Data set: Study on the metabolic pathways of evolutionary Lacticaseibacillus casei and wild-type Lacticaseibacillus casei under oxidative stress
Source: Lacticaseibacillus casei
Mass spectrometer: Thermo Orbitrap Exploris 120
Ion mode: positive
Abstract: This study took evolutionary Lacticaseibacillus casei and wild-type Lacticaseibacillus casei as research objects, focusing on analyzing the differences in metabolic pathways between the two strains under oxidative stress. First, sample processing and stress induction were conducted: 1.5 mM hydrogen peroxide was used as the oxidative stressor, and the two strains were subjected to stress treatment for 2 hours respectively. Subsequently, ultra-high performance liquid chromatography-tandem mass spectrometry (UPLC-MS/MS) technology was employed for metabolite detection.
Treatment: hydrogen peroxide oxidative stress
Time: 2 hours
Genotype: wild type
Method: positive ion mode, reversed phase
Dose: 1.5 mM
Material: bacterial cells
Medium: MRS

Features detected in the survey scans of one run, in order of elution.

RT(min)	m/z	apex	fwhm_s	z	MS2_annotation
2.99	276.1555	1.5e7	2	1	C11H22N3O5+
2.99	430.2299	1.5e7	3	1	C18H32N5O7+
3.00	442.2663	2.6e7	2	1	C20H36N5O6+
3.00	739.3585	1.6e7	2	3
3.00	553.2914	2.0e8	2	2
3.00	243.1829	3.3e7	2	2
3.00	552.2305	2.3e7	2	1
3.01	270.1925	2.7e7	2	1
3.01	675.2838	1.9e7	2	1	C27H43N6O14+
3.01	302.1964	1.6e7	2	1
3.01	102.0914	1.9e7	2	1
3.01	384.5369	1.6e7	3	3
3.02	317.6635	2.3e7	3	1
3.02	576.3019	1.7e7	3	2
3.02	471.2566	2.5e7	2	1	C20H35N6O7+
3.02	400.2193	2.4e7	3	2
3.04	392.2218	1.3e8	2	2
3.04	529.2622	2.3e7	2	1
3.04	602.2786	1.7e7	3	-
3.04	229.1547	1.5e8	3	1
3.04	488.2354	1.3e8	2	1
3.04	309.6660	1.2e8	3	2
3.04	444.2455	3.5e7	3	1	C19H34N5O7+
3.04	577.7850	3.6e7	2	2
3.05	427.2300	9.0e7	2	2
3.05	274.1762	4.3e7	2	1	C12H24N3O4+
3.05	343.1977	1.6e7	3	1	C15H27N4O5+
3.06	376.1717	2.6e7	2	1
3.06	545.2935	1.7e7	2	1	C23H41N6O9+
3.07	428.2505	3.1e7	2	1
3.08	393.1772	1.7e7	3	1
3.09	764.3563	4.7e7	2	2
3.09	414.2350	2.5e7	4	1	C18H32N5O6+
3.09	243.1829	9.5e7	2	2
3.09	539.2653	1.6e7	3	3
3.10	102.0914	4.1e7	2	1	C5H12NO+
3.10	231.1704	2.4e7	2	1
3.10	531.2779	2.0e7	2	1	C22H39N6O9+
3.10	304.1505	1.7e7	2	1	C12H22N3O6+
3.10	357.2135	2.7e7	2	1	C16H29N4O5+
3.11	239.1490	6.2e7	2	-
3.11	284.2069	3.7e7	2	1
3.11	247.1289	1.9e7	2	1	C10H19N2O5+
3.11	506.9087	1.7e7	2	3
3.11	430.2299	3.7e7	2	1	C18H32N5O7+
3.11	497.2723	2.5e7	2	1
3.12	556.3094	4.3e7	2	1	C24H42N7O8+
3.12	223.1078	4.9e7	2	1	Glycyl-L-phenylalanine, C11H14N2O3 [M+H]+
3.12	256.8505	3.5e7	2	3
3.13	221.1698	2.2e7	2	2
3.13	460.2405	2.0e7	2	1	C19H34N5O8+
3.14	286.1762	4.4e7	2	1
3.14	229.1184	2.1e7	2	1	C10H17N2O4+
3.15	205.0971	8.3e8	2	1
3.15	188.0706	6.3e8	2	1
3.15	146.0601	1.6e7	2	-
3.16	382.6860	5.5e7	3	2
3.16	843.3921	1.7e7	3	2
3.17	200.0472	1.4e9	2	1	C9H11ClNO2+
3.17	154.0418	7.7e7	2	1	C8H9ClN+
3.17	575.2805	3.2e7	3	2
3.17	584.3040	1.5e7	2	1
3.18	411.2603	2.7e7	3	1
3.18	522.2197	5.8e7	2	1	C23H32N5O9+
3.18	256.8504	5.0e7	2	3
3.19	527.2829	2.5e7	2	1	C23H39N6O8+
3.19	242.1751	1.7e7	2	3
3.20	491.2176	5.4e7	2	1	C20H35N4O8S+
3.20	441.7379	2.4e7	2	2
3.20	263.6842	1.6e7	4	2
3.21	508.2519	2.6e7	2	1
3.21	544.7727	7.0e7	3	2
3.21	535.2516	2.5e7	2	1	C24H35N6O8+
3.22	542.7915	2.6e7	2	2
3.23	655.3419	1.7e7	4	1
3.23	581.8150	5.3e7	2	2
3.24	390.6839	1.9e7	2	2
3.24	504.2621	4.8e7	2	2
3.24	464.2144	2.3e7	2	1	C21H30N5O7+
3.24	357.2135	1.5e7	3	1
3.25	477.2382	1.5e7	2	1	C20H37N4O7S+
3.25	283.1753	5.1e7	2	1
3.25	300.2018	4.8e7	2	1	C12H26O7 [M+NH4]+
3.25	328.2333	4.4e7	2	1
3.26	560.2934	2.9e7	2	1	C24H42N5O10+
3.26	829.7428	3.3e7	3	3
3.26	652.3000	1.9e7	2	2
3.27	644.3260	1.8e7	2	1	C27H46N7O11+
3.27	337.6792	6.1e7	2	2
3.27	674.3520	3.8e7	2	1
3.27	578.2859	2.5e7	2	1
3.27	606.2625	1.7e7	2	1	C24H40N5O13+
3.28	640.2946	2.3e7	3	2
3.28	263.1391	4.9e7	2	1	C14H19N2O3+
3.28	601.2966	2.5e7	3	1
3.29	705.3210	2.6e7	2	1	C31H45N8O11+
3.29	582.3260	1.6e7	1	1
3.29	583.3040	3.2e7	3	3
3.29	328.2233	2.1e7	4	1
3.30	187.1442	1.5e7	3	2
3.31	612.3361	2.1e7	2	1
3.31	455.2140	2.4e7	2	1	C20H31N4O8+
3.32	288.1919	1.0e8	2	1
3.32	601.7928	1.8e7	5	2
3.33	261.1235	5.5e7	2	1	C14H17N2O3+
3.33	683.3732	2.8e7	2	1
3.33	197.1285	2.6e7	2	1
3.34	507.2123	1.9e7	2	1
3.35	344.2280	9.1e7	2	1	C14H30O8 [M+NH4]+
3.35	372.2594	3.9e7	2	1	C16H38NO8+
3.35	327.2015	3.9e7	2	1	C14H30O8 [M+H]+
3.35	205.0972	2.1e7	2	1	C11H13N2O2+
3.35	585.3246	3.1e7	2	-	C26H45N6O9+
3.35	717.8895	2.2e7	2	2
3.36	604.2983	4.0e7	3	1
3.36	332.2182	1.7e7	3	1
3.37	371.7085	2.2e7	2	2
3.37	294.8611	1.8e7	2	3
3.37	742.4108	1.8e7	2	1
3.37	555.3142	1.9e7	2	1	C25H43N6O8+
3.37	227.1755	1.5e7	11	1	C12H23N2O2+
3.38	612.3357	1.6e7	2	1	C27H46N7O9+
3.38	724.3812	1.8e7	2	2
3.38	130.1591	5.6e7	2	1
3.39	197.1285	7.4e7	2	1
3.39	316.2121	2.7e7	2	1	C16H30NO5+
3.39	428.2492	2.6e7	2	1	C18H38NO10+
3.39	456.2808	1.7e7	2	1
3.39	458.2613	3.1e7	2	1	C20H36N5O7+
3.40	300.1991	3.0e7	2	2
3.40	302.2076	1.7e7	3	1	C14H28N3O4+
3.41	385.2448	1.8e8	2	1	C18H33N4O5+
3.41	596.3408	3.1e7	2	1
3.42	388.2544	1.6e8	2	1	C16H34O9 [M+NH4]+
3.42	416.2856	5.3e7	2	1
3.42	371.2278	5.5e7	2	1	C16H34O9 [M+H]+
3.42	715.8318	2.2e7	2	2
3.44	614.3515	5.9e7	2	1
3.44	846.4219	1.9e7	2	2
3.44	703.3763	1.6e7	2	2
3.44	888.9321	1.6e7	2	2
3.45	227.1391	1.9e8	2	1	C11H19N2O3+
3.45	472.2756	8.1e7	2	1	C20H42NO11+
3.45	455.2490	2.9e7	2	1	C20H39O11+
3.45	500.3070	3.0e7	2	1
3.46	652.4035	8.8e7	2	1
3.46	326.7052	1.6e8	2	2
3.47	695.3787	1.7e7	3	2
3.47	399.2604	1.5e7	3	1	C19H35N4O5+
3.47	608.7782	2.9e7	3	2
3.48	432.2804	2.3e8	2	1
3.48	415.2540	7.6e7	2	1	C18H38O10 [M+H]+
3.48	460.3119	6.0e7	2	1
3.48	437.2360	1.9e7	2	1
3.49	539.3191	6.5e7	2	1	C25H43N6O7+
3.49	576.3505	4.5e7	3	1	C28H46N7O6+
3.49	243.1340	3.3e7	2	1	C11H19N2O4+
3.49	261.1234	2.5e7	2	1
3.49	610.3563	1.7e7	2	1
3.50	288.6789	6.9e7	3	2
3.50	600.7805	4.2e7	3	2
3.51	516.3018	1.5e8	2	1
3.51	499.2751	5.2e7	2	1	C22H43O12+
3.51	544.3332	3.9e7	2	1
3.51	521.2572	2.4e7	2	1
3.52	342.7000	3.7e7	2	2
3.52	684.3932	3.2e7	2	1	C31H54N7O10+
3.53	476.3066	3.6e8	2	1
3.53	459.2801	1.2e8	2	1	C20H42O11 [M+H]+
3.53	504.3381	7.9e7	2	1
3.53	481.2621	2.8e7	2	1
3.54	332.2181	1.5e7	4	1
3.54	378.2004	2.3e7	2	2
3.54	755.3940	1.8e7	2	1	C33H55N8O12+
3.55	514.2873	2.0e7	2	1	C23H40N5O8+
3.55	560.3277	2.1e8	2	1	C24H50NO13+
3.55	543.3013	8.0e7	2	1	C24H47O13+
3.55	588.3592	3.8e7	2	1
3.55	402.2698	2.7e7	2	1	C17H40NO9+
3.55	565.2832	2.6e7	2	1
3.56	243.1339	8.1e7	2	1	C11H19N2O4+
3.56	316.2232	1.9e7	3	1	C15H30N3O4+
3.56	302.2075	2.7e7	2	1	C14H28N3O4+
3.57	520.3327	4.9e8	2	1	undecaethylene glycol, C22H46O12 [M+NH4]+
3.57	503.3063	1.6e8	2	1	undecaethylene glycol, C22H46O12 [M+H]+
3.57	548.3642	9.3e7	2	1	C24H54NO12+
3.57	427.2915	3.9e7	2	1	C21H39N4O5+
3.57	525.2883	3.7e7	2	1
3.58	334.6843	5.4e7	2	2
3.58	668.3617	3.1e7	2	1	C30H50N7O10+
3.58	343.7029	2.1e7	2	2
3.58	261.1233	1.4e8	2	1	C14H17N2O3+
3.59	604.3539	2.4e8	2	1	C26H54NO14+
3.59	587.3274	1.1e8	2	1	C26H51O14+
3.59	632.3855	3.6e7	2	1
3.59	609.3095	2.8e7	2	1
3.60	446.2961	4.3e7	2	1	C19H44NO10+
3.60	136.0757	3.0e7	2	1	C8H10NO+
3.60	279.1703	2.1e7	2	1
3.60	429.2696	1.6e7	2	1
3.61	491.2868	4.4e7	2	1
3.61	419.7266	2.1e7	2	2
3.61	547.3326	1.7e8	2	1
3.61	540.3086	3.7e7	3	2
3.62	564.3590	4.4e8	2	1	C24H54NO13+
3.62	592.3906	7.9e7	2	1
3.62	569.3145	3.3e7	2	1
3.62	369.7054	2.0e7	2	2
3.62	344.2545	1.6e7	3	1
3.62	211.1441	2.5e7	2	1
3.63	648.3806	2.4e8	2	1	C28H58NO15+
3.63	631.3540	1.1e8	2	1	C28H55O15+
3.63	676.4120	2.6e7	2	1
3.63	653.3361	2.4e7	2	1
3.63	316.1805	1.8e7	2	2
3.65	608.3854	4.5e8	2	1	C26H58NO14+
3.65	591.3589	1.8e8	2	1	HO-PEG13-OH, C26H54O14 [M+H]+
3.65	636.4171	6.4e7	2	1	C28H62NO14+
3.65	490.3225	5.6e7	2	1	C21H48NO11+
3.65	613.3410	3.4e7	2	1
3.65	473.2960	2.2e7	2	1
3.65	553.3348	1.6e7	3	1
3.66	692.4068	2.2e8	2	1	C30H62NO16+
3.66	675.3803	9.3e7	2	1	C30H59O16+
3.66	574.3438	2.0e7	2	1
3.66	457.2647	1.5e7	3	2
3.66	338.1937	9.9e7	2	2
3.66	346.7070	3.0e7	2	2
3.66	277.1184	2.3e7	2	1
3.66	720.4388	2.1e7	2	1	C32H66NO16+
3.66	697.3623	1.8e7	2	1
3.68	318.1962	1.0e8	2	2
3.68	635.3854	1.0e8	2	1
3.68	326.7095	3.7e7	2	2
3.68	479.2776	2.4e7	3	2
3.68	652.4119	3.1e8	2	1	C28H62NO15+
3.68	534.3488	6.0e7	2	1	C23H52NO12+
3.68	680.4435	3.6e7	2	1
3.68	496.2770	2.3e7	2	1	C23H38N5O7+
3.68	657.3673	2.3e7	2	1
3.68	517.3222	2.3e7	2	-	C23H49O12+
3.69	360.2067	1.7e8	2	2
3.69	736.4331	1.5e8	2	1
3.69	211.1441	1.3e8	2	1
3.69	368.7200	7.0e7	2	2
3.69	719.4067	5.4e7	2	1
3.69	377.2335	4.0e7	2	2
3.69	618.3700	2.1e7	2	1
3.70	509.8040	1.6e7	3	2
3.70	501.2907	4.5e7	3	2
3.70	345.2210	3.1e7	3	2
3.71	696.4379	2.0e8	2	1
3.71	340.2092	1.6e8	2	2
3.71	348.7225	8.5e7	2	2
3.71	679.4114	5.6e7	2	1
3.71	357.2358	4.5e7	2	2
3.71	724.4697	2.7e7	2	1
3.71	701.3935	1.6e7	2	1
3.72	382.2197	1.9e8	2	2
3.72	780.4591	9.5e7	2	1
3.72	390.7331	9.4e7	2	2
3.72	523.3038	7.2e7	3	2
3.72	399.2463	6.7e7	2	2
3.72	578.3747	5.5e7	2	1	C25H56NO13+
3.72	763.4325	3.1e7	2	1
3.72	531.8171	2.8e7	3	2
3.72	561.3485	2.3e7	2	-	C25H53O13+
3.72	540.3304	2.2e7	3	2
3.73	662.3962	2.1e7	2	1
3.73	362.2224	1.6e8	2	2
3.73	545.3169	1.1e8	3	2
3.73	370.7356	1.1e8	2	2
3.73	379.7079	9.9e7	2	2
3.73	379.2489	8.1e7	2	2
3.73	758.4087	5.1e7	2	1
3.73	558.3288	4.4e7	3	1
3.73	562.3438	3.4e7	3	2
3.73	393.2646	1.6e7	2	2
3.73	768.4967	1.6e7	2	1
3.73	740.4643	1.1e8	2	1
3.73	553.8302	4.3e7	3	2
3.73	723.4377	2.9e7	2	1	C32H66O17 [M+H]+
3.74	404.2329	1.6e8	2	2
3.74	412.7462	8.8e7	2	2
3.74	421.2594	7.1e7	2	2
3.74	824.4854	5.9e7	2	1
3.74	807.4586	1.7e7	2	1
3.75	622.4012	4.4e7	3	1	C27H60NO14+
3.75	605.3752	1.9e7	2	-
3.75	567.3300	1.4e8	3	2
3.75	575.8433	5.7e7	3	2
3.75	584.3567	5.1e7	3	2
3.75	245.1285	3.2e7	2	1
3.75	636.3400	2.4e7	2	1
3.76	384.2355	1.2e8	2	2
3.76	392.7488	8.9e7	2	2
3.76	434.7593	8.4e7	2	2
3.76	401.2621	7.3e7	2	2
3.76	443.2725	6.5e7	2	2
3.76	784.4905	6.5e7	2	1
3.76	415.2778	2.0e7	2	2
3.76	706.4225	1.7e7	3	1
3.76	457.2889	1.6e7	2	2
3.76	426.2459	1.2e8	2	2
3.76	606.3701	5.9e7	3	2
3.76	868.5117	3.3e7	2	1
3.76	508.2987	1.6e7	3	2
3.77	589.3432	1.7e8	3	2
3.77	597.8565	7.0e7	3	2
3.77	211.1441	1.9e8	2	1
3.77	550.7927	3.5e7	3	2
3.78	619.8697	8.9e7	3	2
3.78	414.7619	7.2e7	2	2
3.78	423.2752	5.7e7	2	2
3.78	666.4276	3.5e7	2	1
3.78	437.2910	1.8e7	2	2
3.78	611.3564	1.8e8	3	2
3.78	448.2592	8.0e7	2	2
3.78	406.2486	7.8e7	2	2
3.78	628.3831	7.6e7	3	2
3.78	456.7725	6.0e7	2	2
3.78	465.2858	4.7e7	2	2
3.78	828.5168	2.9e7	2	1
3.78	912.5379	1.6e7	2	1
3.78	367.2146	1.5e7	2	2
3.79	530.2960	1.2e8	2	1	C27H40N5O6+
3.79	650.3964	9.9e7	3	2
3.79	633.3695	1.9e8	3	2
3.79	641.8829	8.5e7	3	2
3.80	470.2723	5.9e7	2	2
3.80	428.2617	5.5e7	2	2
3.80	436.7749	4.4e7	2	2
3.80	478.7856	4.0e7	2	2
3.80	445.2882	3.8e7	2	2
3.80	487.2987	3.4e7	2	2
3.80	552.3248	3.1e7	3	2
3.80	710.4537	2.3e7	2	1
3.80	347.2171	1.7e7	2	2
3.80	560.8383	1.5e7	3	2
3.80	389.2276	1.7e7	2	2
3.81	655.3827	2.0e8	3	2
3.81	663.8961	8.4e7	3	2
3.81	672.4093	8.6e7	3	2
3.81	574.3378	3.8e7	3	2
3.81	582.8510	1.9e7	3	2
3.81	591.3643	1.6e7	3	2
3.81	674.8872	1.6e7	3	2
3.82	677.3958	1.8e8	3	2
3.82	685.9091	7.6e7	3	2
3.82	492.2854	3.4e7	2	2
3.82	450.2750	3.1e7	2	2
3.82	458.7881	2.6e7	2	2
3.82	500.7988	2.3e7	2	2
3.82	467.3013	2.1e7	2	2
3.83	694.4225	8.7e7	3	2
3.83	596.3512	4.4e7	3	2
3.83	604.8646	2.3e7	3	2
3.83	509.3121	2.3e7	2	2
3.83	369.2304	1.5e7	2	2
3.83	699.4090	1.4e8	3	2
3.83	716.4356	7.7e7	3	2
3.83	707.9223	6.9e7	3	2
3.83	613.3778	1.8e7	3	2
3.84	472.2873	2.5e7	2	2
3.84	466.6083	1.9e7	2	3
3.84	514.2987	1.9e7	2	2
3.84	522.8120	1.8e7	2	2
3.84	480.8013	1.5e7	2	2
3.84	618.3642	5.0e7	3	2
3.84	481.2838	3.1e7	3	3
3.84	635.3909	2.2e7	3	2
3.84	489.3146	1.7e7	2	2
3.84	531.3227	1.5e7	4	2
3.85	721.4222	1.2e8	3	2
3.85	738.4488	8.3e7	3	2
3.85	729.9354	5.7e7	3	2
3.85	626.8776	2.4e7	3	2
3.86	743.4354	7.9e7	3	2
3.86	751.9485	4.4e7	3	2
3.86	245.1285	1.3e8	2	1
3.86	760.4618	6.0e7	3	2
3.86	640.3776	4.5e7	3	2
3.86	495.9591	4.1e7	3	3
3.86	657.4043	2.4e7	3	2
3.86	648.8909	2.2e7	3	2
3.86	765.4484	5.7e7	2	2
3.86	782.4748	5.2e7	3	2
3.86	510.6346	4.3e7	3	3
3.86	773.9615	2.9e7	3	2
3.86	501.6347	1.5e7	3	3
3.87	562.8213	8.2e7	2	2
3.87	662.3907	4.7e7	3	2
3.87	679.4172	2.6e7	3	2
3.87	516.3110	2.4e7	3	3
3.87	670.9040	2.1e7	3	2
3.88	684.4038	3.9e7	3	2
3.88	525.3098	3.9e7	3	3
3.88	804.4881	3.9e7	3	2
3.88	787.4617	3.0e7	3	2
3.88	530.9856	1.8e7	3	1
